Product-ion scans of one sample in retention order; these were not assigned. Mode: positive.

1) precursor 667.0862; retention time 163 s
strong (>30%): 622.025
medium (5-30%): 127.099 290.924 430.927 440.027 493.996 583.540 614.914 621.967 623.031

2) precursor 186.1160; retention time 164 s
strong (>30%): 117.978 140.068 141.959 145.105 145.956 147.002 158.119 159.971 163.113 168.101

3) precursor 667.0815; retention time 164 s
strong (>30%): 622.031
medium (5-30%): 228.119 248.979 270.852 309.995 540.006 571.116 622.098 623.019 624.023

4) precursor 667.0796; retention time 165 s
strong (>30%): 622.021
medium (5-30%): 240.136 263.954 313.206 446.045 475.980 540.018 540.055 623.035 635.299

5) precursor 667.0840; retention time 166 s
strong (>30%): 622.032 623.031
medium (5-30%): 189.048 350.937 357.957 375.951 401.876 477.954 601.997 612.909

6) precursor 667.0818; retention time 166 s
strong (>30%): 622.030
medium (5-30%): 217.931 255.992 375.090 393.986 398.983 415.973 545.883 558.993 623.025

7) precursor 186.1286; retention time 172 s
strong (>30%): 143.962 145.109 163.112 163.913 164.118
medium (5-30%): 80.946 145.962

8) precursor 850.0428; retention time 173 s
strong (>30%): 228.118 273.922 323.944 543.982 808.019
medium (5-30%): 429.957 471.910 497.715 807.923 850.031

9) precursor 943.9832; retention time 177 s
strong (>30%): 943.988
medium (5-30%): 228.130 279.226 352.797 372.994 392.794 514.983 649.008 660.918 739.796

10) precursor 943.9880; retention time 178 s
strong (>30%): 228.121 943.983
medium (5-30%): 356.060 459.931 508.813 621.684 672.743 721.976 726.705 763.778

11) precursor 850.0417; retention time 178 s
strong (>30%): 808.006 850.051
medium (5-30%): 223.132 228.133 373.974 395.943 431.941 603.975 648.047 675.969

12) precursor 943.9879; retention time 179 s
strong (>30%): 943.983
medium (5-30%): 256.821 395.877 512.778 641.082 675.992 821.651 827.510 857.784 889.690

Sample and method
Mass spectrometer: maXis
Study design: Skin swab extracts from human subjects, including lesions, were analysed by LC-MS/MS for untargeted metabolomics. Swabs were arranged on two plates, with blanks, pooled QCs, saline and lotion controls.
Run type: blank
Dataset: skin swabs
